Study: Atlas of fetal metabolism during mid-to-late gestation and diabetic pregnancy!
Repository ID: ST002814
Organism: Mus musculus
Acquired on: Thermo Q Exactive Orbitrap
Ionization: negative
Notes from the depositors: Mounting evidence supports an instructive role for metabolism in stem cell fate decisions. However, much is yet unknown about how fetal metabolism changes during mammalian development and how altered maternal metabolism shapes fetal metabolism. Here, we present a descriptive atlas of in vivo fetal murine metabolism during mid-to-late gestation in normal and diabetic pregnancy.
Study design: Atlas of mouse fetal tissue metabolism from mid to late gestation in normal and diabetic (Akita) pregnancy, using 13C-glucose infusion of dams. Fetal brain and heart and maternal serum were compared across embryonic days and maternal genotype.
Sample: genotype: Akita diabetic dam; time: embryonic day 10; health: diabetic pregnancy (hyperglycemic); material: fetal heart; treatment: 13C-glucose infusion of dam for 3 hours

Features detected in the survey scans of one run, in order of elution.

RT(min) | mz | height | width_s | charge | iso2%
9.34 | 96.942 | 5.2e4 | 31 | - | -
9.34 | 504.010 | 5.1e4 | 27 | - | -
9.34 | 238.976 | 4.7e4 | 13 | - | -
9.34 | 608.836 | 4.4e4 | 17 | - | -
9.34 | 330.879 | 3.9e4 | 24 | - | -
9.34 | 184.952 | 3.8e4 | 48 | - | -
9.34 | 601.987 | 3.6e4 | 17 | - | -
9.34 | 316.954 | 3.5e4 | 17 | - | -
9.34 | 632.780 | 3.4e4 | 17 | - | -
9.34 | 480.981 | 3.3e4 | 21 | - | -
9.34 | 308.968 | 3.3e4 | 17 | - | -
9.34 | 488.876 | 3.2e4 | 13 | - | -
9.34 | 543.028 | 3.2e4 | 13 | - | -
9.34 | 630.819 | 3.0e4 | 17 | - | -
9.34 | 428.846 | 2.8e4 | 27 | - | -
9.34 | 462.043 | 2.7e4 | 14 | - | -
9.34 | 133.022 | 2.6e4 | 21 | - | -
9.34 | 268.974 | 2.5e4 | 13 | - | -
9.34 | 72.992 | 2.4e4 | 31 | - | -
9.34 | 641.005 | 2.2e4 | 13 | - | -
9.34 | 205.025 | 2.2e4 | 27 | - | -
9.34 | 362.014 | 2.0e4 | 21 | - | -
9.40 | 266.967 | 2.8e5 | 17 | - | -
9.40 | 172.000 | 1.7e5 | 21 | - | -
9.40 | 308.057 | 1.7e5 | 75 | - | -
9.40 | 132.996 | 1.5e5 | 17 | - | -
9.40 | 71.012 | 9.8e4 | 24 | - | -
9.40 | 336.887 | 8.2e4 | 48 | - | -
9.40 | 434.863 | 8.1e4 | 31 | - | -
9.40 | 454.838 | 7.5e4 | 27 | - | -
9.40 | 96.958 | 7.2e4 | 34 | - | -
9.40 | 406.034 | 6.5e4 | 34 | - | -
9.40 | 296.008 | 6.1e4 | 89 | - | -
9.40 | 232.893 | 5.6e4 | 48 | - | -
9.40 | 330.870 | 5.5e4 | 31 | - | -
9.40 | 252.973 | 4.3e4 | 21 | - | -
9.40 | 272.947 | 4.2e4 | 24 | - | -
9.40 | 314.893 | 4.2e4 | 27 | - | -
9.40 | 133.999 | 3.5e4 | 13 | - | -
9.40 | 134.011 | 3.4e4 | 17 | - | -
9.40 | 194.915 | 3.4e4 | 24 | - | -
9.40 | 574.935 | 3.2e4 | 13 | - | -
9.40 | 458.852 | 3.2e4 | 17 | - | -
9.40 | 166.974 | 3.1e4 | 24 | - | -
9.40 | 434.850 | 2.9e4 | 34 | - | -
9.40 | 428.856 | 2.8e4 | 17 | - | -
9.40 | 326.934 | 2.7e4 | 14 | - | -
9.40 | 378.981 | 2.6e4 | 24 | - | -
9.40 | 280.909 | 2.3e4 | 44 | - | -
9.40 | 526.823 | 2.3e4 | 17 | - | -
9.40 | 525.992 | 1.9e4 | 24 | - | -
9.40 | 450.828 | 1.9e4 | 17 | - | -
9.40 | 77.013 | 1.6e4 | 67 | - | -
9.45 | 190.951 | 8.4e4 | 21 | - | -
9.45 | 131.034 | 7.2e4 | 27 | - | -
9.45 | 356.861 | 5.7e4 | 34 | - | -
9.45 | 118.013 | 5.3e4 | 21 | - | -
9.45 | 394.846 | 5.1e4 | 27 | - | -
9.45 | 96.972 | 5.0e4 | 27 | - | -
9.45 | 180.951 | 4.4e4 | 75 | - | -
9.45 | 292.043 | 4.3e4 | 17 | - | -
9.45 | 262.996 | 3.8e4 | 17 | - | -
9.45 | 256.909 | 2.8e4 | 37 | - | -
9.45 | 293.046 | 2.7e4 | 14 | - | -
9.45 | 332.890 | 2.4e4 | 24 | - | -
9.45 | 162.018 | 2.4e4 | 14 | - | -
9.45 | 180.990 | 2.4e4 | 14 | - | -
9.45 | 185.154 | 1.5e4 | 385 | - | -
9.45 | 166.065 | 1.5e4 | 371 | - | -
9.51 | 289.033 | 2.7e5 | 24 | 1 | 17
9.51 | 198.003 | 1.5e5 | 24 | - | -
9.51 | 377.012 | 1.3e5 | 17 | - | -
9.51 | 196.894 | 9.8e4 | 31 | - | -
9.51 | 387.009 | 8.8e4 | 20 | - | -
9.51 | 406.092 | 6.6e4 | 17 | - | -
9.51 | 146.008 | 6.1e4 | 20 | - | -
9.51 | 238.910 | 5.4e4 | 72 | - | -
9.51 | 216.915 | 4.3e4 | 37 | - | -
9.51 | 276.895 | 3.4e4 | 68 | - | -
9.51 | 535.036 | 3.3e4 | 14 | - | -
9.51 | 380.022 | 3.3e4 | 14 | - | -
9.51 | 182.944 | 3.3e4 | 79 | - | -
9.51 | 358.886 | 3.2e4 | 44 | - | -
9.51 | 254.875 | 2.9e4 | 69 | - | -
9.51 | 134.924 | 2.5e4 | 69 | - | -
9.51 | 428.016 | 2.4e4 | 62 | - | -
9.51 | 287.028 | 2.4e4 | 13 | - | -
9.51 | 294.905 | 2.3e4 | 65 | - | -
9.51 | 352.851 | 2.1e4 | 51 | - | -
9.51 | 200.942 | 2.1e4 | 69 | - | -
9.51 | 402.967 | 1.9e4 | 14 | - | -
9.51 | 212.019 | 1.8e4 | 34 | - | -
9.51 | 417.019 | 1.8e4 | 24 | - | -
9.51 | 149.008 | 1.5e4 | 14 | - | -
9.57 | 118.950 | 1.7e5 | 75 | - | -
9.57 | 304.991 | 1.7e5 | 20 | - | -
9.57 | 346.947 | 9.0e4 | 24 | - | -
9.57 | 411.995 | 5.0e4 | 20 | - | -
9.57 | 220.899 | 4.7e4 | 68 | - | -
9.57 | 426.913 | 3.9e4 | 17 | - | -
9.57 | 424.950 | 3.0e4 | 17 | - | -
9.57 | 135.070 | 2.9e4 | 31 | - | -
9.57 | 304.982 | 2.9e4 | 20 | - | -
9.57 | 379.018 | 2.7e4 | 17 | - | -
9.57 | 74.023 | 1.8e4 | 17 | - | -
9.57 | 358.869 | 1.8e4 | 20 | - | -
9.63 | 570.063 | 2.1e5 | 20 | - | -
9.63 | 258.977 | 2.0e5 | 20 | - | -
9.63 | 415.036 | 1.4e5 | 17 | - | -
9.63 | 184.001 | 1.2e5 | 17 | - | -
9.63 | 282.020 | 1.1e5 | 20 | 2 | -
9.63 | 289.115 | 9.2e4 | 17 | - | -
9.63 | 423.022 | 8.6e4 | 17 | - | -
9.63 | 356.954 | 7.8e4 | 20 | - | -
9.63 | 374.076 | 7.8e4 | 27 | 1 | -
9.63 | 326.973 | 7.3e4 | 24 | - | -
9.63 | 128.984 | 6.0e4 | 17 | - | -
9.63 | 466.999 | 6.0e4 | 14 | - | -
9.63 | 280.981 | 5.7e4 | 17 | - | -
9.63 | 328.937 | 5.6e4 | 24 | - | -
9.63 | 685.006 | 4.9e4 | 20 | - | -
9.63 | 390.954 | 4.6e4 | 24 | - | -
9.63 | 361.008 | 4.3e4 | 13 | - | -
9.63 | 182.980 | 3.8e4 | 37 | - | -
9.63 | 283.525 | 3.8e4 | 17 | - | -
9.63 | 283.023 | 3.8e4 | 14 | - | -
9.63 | 242.034 | 3.3e4 | 14 | - | -
9.63 | 285.030 | 2.9e4 | 14 | - | -
9.63 | 782.982 | 2.8e4 | 14 | - | -
9.63 | 380.096 | 2.6e4 | 20 | - | -
9.63 | 364.958 | 2.6e4 | 17 | - | -
9.63 | 252.018 | 2.5e4 | 20 | - | -
9.63 | 185.081 | 1.7e4 | 427 | - | -
9.63 | 184.995 | 1.6e4 | 14 | - | -
9.63 | 236.873 | 1.5e4 | 48 | - | -
9.68 | 181.013 | 2.9e5 | 24 | - | -
9.68 | 391.026 | 1.4e5 | 17 | - | -
9.68 | 293.969 | 7.9e4 | 20 | - | -
9.68 | 228.996 | 6.6e4 | 31 | - | -
9.68 | 587.029 | 5.5e4 | 17 | - | -
9.68 | 95.024 | 5.1e4 | 24 | - | -
9.68 | 135.023 | 3.3e4 | 24 | - | -
9.68 | 180.004 | 3.3e4 | 24 | - | -
9.68 | 135.024 | 3.1e4 | 17 | - | -
9.68 | 126.002 | 2.6e4 | 13 | - | -
9.68 | 348.955 | 2.0e4 | 13 | - | -
9.68 | 299.044 | 1.9e4 | 13 | - | -
9.68 | 221.181 | 1.5e4 | 34 | - | -
9.68 | 387.969 | 1.2e4 | 20 | - | -
9.74 | 402.994 | 2.2e5 | 20 | 1 | 11
9.74 | 603.965 | 7.6e4 | 24 | - | -
9.74 | 207.004 | 6.1e4 | 41 | - | -
9.74 | 625.934 | 5.7e4 | 17 | 1 | -
9.74 | 197.020 | 5.2e4 | 34 | - | -
9.74 | 176.019 | 4.4e4 | 17 | - | -
9.74 | 310.988 | 4.1e4 | 27 | - | -
9.74 | 203.019 | 3.7e4 | 17 | - | -
9.74 | 723.913 | 3.2e4 | 20 | - | -
9.74 | 163.014 | 3.1e4 | 31 | - | -
9.74 | 549.937 | 3.0e4 | 31 | - | -
9.74 | 369.957 | 2.9e4 | 17 | - | -
9.74 | 500.971 | 2.6e4 | 13 | - | -
9.74 | 264.473 | 2.6e4 | 20 | - | -
9.74 | 371.945 | 2.5e4 | 13 | - | -
9.74 | 211.001 | 2.3e4 | 13 | - | -
9.74 | 178.902 | 2.2e4 | 62 | - | -
9.74 | 745.896 | 2.0e4 | 14 | - | -
9.74 | 427.025 | 1.9e4 | 14 | - | -
9.74 | 157.011 | 1.5e4 | 20 | - | -
9.79 | 263.475 | 1.9e5 | 27 | 2 | -
9.79 | 201.981 | 1.1e5 | 20 | - | -
9.79 | 317.099 | 8.7e4 | 20 | - | -
9.79 | 319.043 | 6.8e4 | 34 | - | -
9.79 | 372.035 | 6.4e4 | 14 | - | -
9.79 | 536.068 | 6.0e4 | 20 | - | -
9.79 | 425.080 | 5.0e4 | 17 | - | -
9.79 | 625.946 | 5.0e4 | 20 | - | -
9.79 | 138.030 | 4.4e4 | 20 | - | -
9.79 | 460.027 | 4.1e4 | 14 | - | -
9.79 | 182.020 | 4.0e4 | 44 | - | -
9.79 | 415.075 | 4.0e4 | 17 | - | -
9.79 | 388.965 | 3.8e4 | 27 | - | -
9.79 | 273.013 | 3.8e4 | 13 | - | -
9.79 | 543.934 | 3.6e4 | 20 | - | -
9.79 | 231.087 | 3.5e4 | 17 | - | -
9.79 | 365.060 | 3.3e4 | 17 | - | -
9.79 | 206.020 | 3.1e4 | 123 | - | -
9.79 | 134.987 | 2.5e4 | 24 | - | -
9.79 | 384.032 | 2.4e4 | 13 | - | -
9.79 | 135.033 | 2.3e4 | 31 | - | -
9.79 | 641.912 | 2.3e4 | 14 | - | -
9.79 | 269.248 | 1.7e4 | 163 | - | -
9.79 | 346.055 | 1.5e4 | 28 | - | -
9.79 | 127.075 | 1.3e4 | 45 | - | -
9.85 | 132.029 | 2.7e5 | 24 | - | -
9.85 | 176.038 | 2.3e5 | 20 | - | -
9.85 | 154.997 | 1.1e5 | 24 | - | -
9.85 | 177.042 | 1.0e5 | 20 | - | -
9.85 | 182.899 | 5.7e4 | 117 | - | -
9.85 | 183.031 | 5.3e4 | 75 | - | -
9.85 | 133.032 | 5.1e4 | 20 | - | -
9.85 | 178.045 | 3.3e4 | 17 | - | -
9.85 | 134.036 | 3.2e4 | 20 | - | -
9.85 | 647.914 | 2.9e4 | 27 | - | -
9.85 | 467.043 | 2.5e4 | 24 | - | -
9.85 | 210.004 | 1.9e4 | 17 | - | -
9.85 | 162.030 | 1.4e4 | 27 | - | -
9.91 | 184.985 | 2.5e5 | 21 | 1 | 7
9.91 | 356.999 | 2.5e5 | 20 | 1 | 18
9.91 | 262.032 | 2.4e5 | 17 | 1 | 20
9.91 | 187.995 | 7.3e4 | 21 | - | -
9.91 | 378.981 | 6.9e4 | 17 | - | -
9.91 | 363.019 | 5.3e4 | 27 | - | -
9.91 | 742.067 | 4.5e4 | 20 | - | -
9.91 | 360.009 | 4.3e4 | 17 | - | -
9.91 | 262.963 | 4.3e4 | 14 | - | -
9.91 | 215.055 | 3.5e4 | 28 | - | -
9.91 | 281.004 | 3.3e4 | 14 | - | -
9.91 | 416.966 | 3.0e4 | 14 | - | -
9.91 | 330.901 | 3.0e4 | 34 | - | -
9.91 | 476.958 | 2.9e4 | 17 | - | -
9.91 | 454.976 | 2.7e4 | 14 | - | -
9.91 | 373.100 | 2.6e4 | 14 | - | -
9.91 | 336.999 | 2.6e4 | 14 | - | -
9.91 | 222.007 | 2.5e4 | 14 | - | -
9.91 | 179.020 | 2.5e4 | 24 | - | -
9.91 | 230.996 | 2.1e4 | 14 | - | -
9.91 | 173.081 | 1.6e4 | 358 | - | -
9.96 | 155.009 | 1.3e5 | 21 | - | -
9.96 | 201.135 | 7.3e4 | 25 | - | -
9.96 | 181.025 | 6.0e4 | 65 | - | -
9.96 | 160.961 | 4.6e4 | 21 | - | -
9.96 | 250.010 | 2.5e4 | 62 | - | -
9.96 | 312.891 | 2.3e4 | 25 | - | -
9.96 | 220.983 | 1.8e4 | 14 | - | -
9.96 | 173.044 | 1.7e4 | 28 | - | -
9.96 | 253.923 | 1.2e4 | 17 | - | -
10.02 | 401.060 | 2.7e5 | 17 | 1 | -
10.02 | 225.015 | 1.6e5 | 25 | - | -
10.02 | 285.073 | 1.4e5 | 17 | - | -
10.02 | 154.974 | 1.4e5 | 17 | - | -
10.02 | 152.926 | 8.4e4 | 75 | - | -
10.02 | 274.141 | 7.4e4 | 21 | - | -
10.02 | 349.054 | 7.4e4 | 25 | - | -
10.02 | 223.024 | 5.2e4 | 21 | - | -
10.02 | 165.029 | 4.5e4 | 24 | - | -
10.02 | 281.070 | 4.5e4 | 17 | - | -
10.02 | 241.059 | 4.3e4 | 31 | - | -
10.02 | 325.065 | 4.3e4 | 17 | - | -
10.02 | 302.147 | 2.7e4 | 14 | - | -
10.02 | 461.028 | 2.6e4 | 17 | - | -
10.02 | 275.088 | 2.0e4 | 14 | - | -
10.02 | 206.009 | 2.0e4 | 14 | - | -
10.02 | 224.031 | 1.9e4 | 21 | - | -
10.02 | 137.035 | 1.8e4 | 31 | - | -
10.02 | 164.034 | 1.6e4 | 17 | - | -
10.02 | 235.045 | 1.5e4 | 14 | - | -
10.02 | 270.934 | 1.5e4 | 21 | - | -
10.02 | 338.887 | 1.3e4 | 24 | - | -
10.08 | 136.014 | 1.3e5 | 21 | - | -
10.08 | 252.924 | 1.1e5 | 51 | - | -
10.08 | 136.961 | 8.5e4 | 75 | - | -
10.08 | 209.019 | 8.4e4 | 44 | - | -
10.08 | 118.997 | 6.9e4 | 21 | - | -
10.08 | 149.008 | 6.6e4 | 17 | - | -
10.08 | 208.024 | 6.3e4 | 21 | - | -
10.08 | 326.981 | 5.1e4 | 14 | - | -
10.08 | 224.019 | 4.8e4 | 24 | - | -
10.08 | 111.019 | 4.8e4 | 31 | - | -
10.08 | 156.981 | 2.4e4 | 14 | - | -
10.08 | 356.897 | 2.2e4 | 48 | - | -
10.08 | 167.943 | 2.0e4 | 35 | - | -
10.08 | 213.015 | 1.6e4 | 28 | - | -
10.08 | 316.888 | 1.5e4 | 34 | - | -
10.08 | 187.097 | 1.3e4 | 34 | - | -
10.08 | 96.972 | 1.2e4 | 18 | - | -
10.14 | 194.905 | 2.1e5 | 24 | - | -
10.14 | 288.083 | 1.1e5 | 18 | - | -
10.14 | 224.915 | 6.5e4 | 31 | - | -
10.14 | 136.948 | 6.2e4 | 75 | - | -
10.14 | 179.009 | 5.0e4 | 31 | - | -
10.14 | 206.046 | 4.9e4 | 41 | - | -
10.14 | 402.010 | 4.0e4 | 21 | - | -
10.14 | 258.891 | 2.8e4 | 28 | - | -
10.14 | 174.917 | 2.6e4 | 48 | - | -
10.14 | 278.920 | 2.4e4 | 72 | - | -
10.14 | 236.921 | 2.2e4 | 24 | - | -
10.14 | 238.898 | 2.0e4 | 44 | - | -
10.14 | 232.924 | 2.0e4 | 21 | - | -
10.14 | 180.957 | 1.8e4 | 18 | - | -
10.14 | 120.019 | 1.8e4 | 14 | - | -
10.14 | 254.920 | 1.7e4 | 17 | - | -
10.14 | 336.898 | 1.7e4 | 28 | - | -
10.14 | 313.034 | 1.7e4 | 48 | - | -
10.14 | 145.013 | 1.6e4 | 14 | - | -
10.14 | 230.904 | 1.3e4 | 38 | - | -
10.20 | 146.045 | 2.3e5 | 18 | - | -
10.20 | 190.035 | 2.1e5 | 14 | - | -
10.20 | 182.009 | 2.0e5 | 35 | 1 | -
10.20 | 172.957 | 2.0e5 | 24 | - | -
10.20 | 116.927 | 1.7e5 | 24 | - | -
10.20 | 271.057 | 1.5e5 | 14 | - | -
10.20 | 158.943 | 1.2e5 | 52 | - | -
10.20 | 122.966 | 1.1e5 | 35 | - | -
10.20 | 156.942 | 9.1e4 | 35 | - | -
10.20 | 192.919 | 7.3e4 | 48 | - | -
10.20 | 184.967 | 7.2e4 | 55 | - | -
10.20 | 222.999 | 6.6e4 | 25 | - | -
10.20 | 272.883 | 5.6e4 | 31 | - | -
10.20 | 188.938 | 5.3e4 | 28 | - | -
10.20 | 217.071 | 5.2e4 | 18 | - | -
10.20 | 182.930 | 5.1e4 | 85 | - | -
10.20 | 176.941 | 5.0e4 | 38 | - | -
10.20 | 286.013 | 4.3e4 | 58 | - | -
10.20 | 387.044 | 4.2e4 | 18 | - | -
10.20 | 140.977 | 4.1e4 | 35 | - | -
10.20 | 250.036 | 4.0e4 | 38 | - | -
10.20 | 222.914 | 3.5e4 | 24 | - | -
10.20 | 166.956 | 3.2e4 | 38 | - | -
10.20 | 260.892 | 3.0e4 | 55 | - | -
10.20 | 249.015 | 2.8e4 | 41 | - | -
10.20 | 138.940 | 2.7e4 | 35 | - | -
10.20 | 214.939 | 2.4e4 | 45 | - | -
10.20 | 154.946 | 2.4e4 | 21 | - | -
10.20 | 206.949 | 2.3e4 | 21 | - | -
10.20 | 235.953 | 2.1e4 | 14 | - | -
10.20 | 204.912 | 2.1e4 | 21 | - | -
10.20 | 144.029 | 2.0e4 | 18 | - | -
10.20 | 173.957 | 2.0e4 | 21 | - | -
10.20 | 240.889 | 1.9e4 | 35 | - | -
10.20 | 211.996 | 1.8e4 | 14 | - | -
10.20 | 140.070 | 1.8e4 | 183 | - | -
10.20 | 184.060 | 1.8e4 | 51 | - | -
10.20 | 307.995 | 1.7e4 | 28 | - | -
10.20 | 134.972 | 1.7e4 | 21 | - | -
10.20 | 264.908 | 1.6e4 | 17 | - | -
10.20 | 228.931 | 1.6e4 | 18 | - | -
10.20 | 220.936 | 1.6e4 | 24 | - | -
10.20 | 184.926 | 1.6e4 | 52 | - | -
10.20 | 249.999 | 1.6e4 | 31 | - | -
10.20 | 178.025 | 1.3e4 | 14 | - | -
10.25 | 338.066 | 1.6e5 | 18 | - | -
10.25 | 307.151 | 6.2e4 | 31 | 1 | -
10.25 | 535.083 | 4.8e4 | 17 | 2 | -
10.25 | 744.083 | 3.1e4 | 17 | - | -
10.25 | 154.013 | 2.9e4 | 21 | - | -
10.25 | 276.931 | 2.3e4 | 31 | - | -
10.25 | 206.031 | 1.9e4 | 17 | - | -
10.25 | 160.948 | 1.4e4 | 38 | - | -
10.32 | 262.953 | 2.7e5 | 17 | - | -
10.32 | 236.023 | 7.7e4 | 17 | - | -
10.32 | 340.930 | 6.9e4 | 14 | - | -
10.32 | 374.951 | 4.1e4 | 20 | - | -
10.32 | 313.004 | 3.1e4 | 27 | - | -
10.32 | 671.076 | 1.8e4 | 14 | - | -
10.32 | 390.981 | 1.4e4 | 14 | - | -
10.37 | 156.004 | 2.2e5 | 20 | - | -
10.37 | 353.004 | 1.4e5 | 17 | - | -
10.37 | 208.946 | 1.3e5 | 17 | - | -
10.37 | 182.956 | 1.0e5 | 200 | - | -
10.37 | 182.897 | 9.4e4 | 82 | - | -
10.37 | 150.961 | 7.7e4 | 21 | - | -
10.37 | 112.014 | 7.5e4 | 20 | - | -
10.37 | 655.108 | 6.3e4 | 17 | - | -
10.37 | 165.039 | 5.8e4 | 27 | - | -
10.37 | 649.095 | 5.8e4 | 17 | - | -
10.37 | 753.082 | 4.2e4 | 14 | - | -
10.37 | 230.928 | 4.0e4 | 17 | - | -
10.37 | 234.004 | 3.1e4 | 14 | - | -
10.37 | 184.893 | 3.1e4 | 100 | - | -
10.37 | 184.953 | 3.1e4 | 98 | - | -
10.37 | 254.981 | 3.0e4 | 20 | - | -
10.37 | 168.959 | 2.7e4 | 17 | - | -
10.37 | 166.935 | 2.1e4 | 13 | - | -
10.37 | 142.980 | 1.6e4 | 28 | - | -
10.37 | 116.906 | 1.6e4 | 368 | - | -
10.37 | 185.117 | 1.4e4 | 21 | - | -
10.37 | 123.901 | 1.3e4 | 31 | - | -
10.37 | 171.019 | 1.1e4 | 21 | - | -
10.37 | 107.933 | 1.1e4 | 27 | - | -
10.43 | 209.975 | 2.2e5 | 17 | - | -
10.43 | 88.977 | 2.0e5 | 13 | - | -
10.43 | 731.099 | 1.6e5 | 21 | 1 | -
10.43 | 588.074 | 1.5e5 | 21 | 1 | -
10.43 | 89.009 | 1.2e5 | 13 | - | -
10.43 | 88.964 | 1.1e5 | 27 | - | -
10.43 | 300.075 | 1.1e5 | 17 | - | -
10.43 | 144.944 | 9.6e4 | 17 | - | -
10.43 | 128.967 | 9.4e4 | 17 | - | -
10.43 | 228.920 | 8.9e4 | 21 | - | -
10.43 | 132.994 | 8.1e4 | 17 | - | -
10.43 | 306.924 | 6.3e4 | 13 | - | -
10.43 | 306.066 | 6.2e4 | 17 | - | -
10.43 | 112.987 | 5.9e4 | 21 | - | -
10.43 | 610.112 | 5.8e4 | 13 | - | -
10.43 | 128.979 | 5.8e4 | 13 | - | -
10.43 | 365.930 | 5.6e4 | 17 | - | -
10.43 | 198.015 | 5.3e4 | 34 | - | -
10.43 | 99.988 | 4.8e4 | 17 | - | -
10.43 | 88.998 | 4.4e4 | 20 | - | -
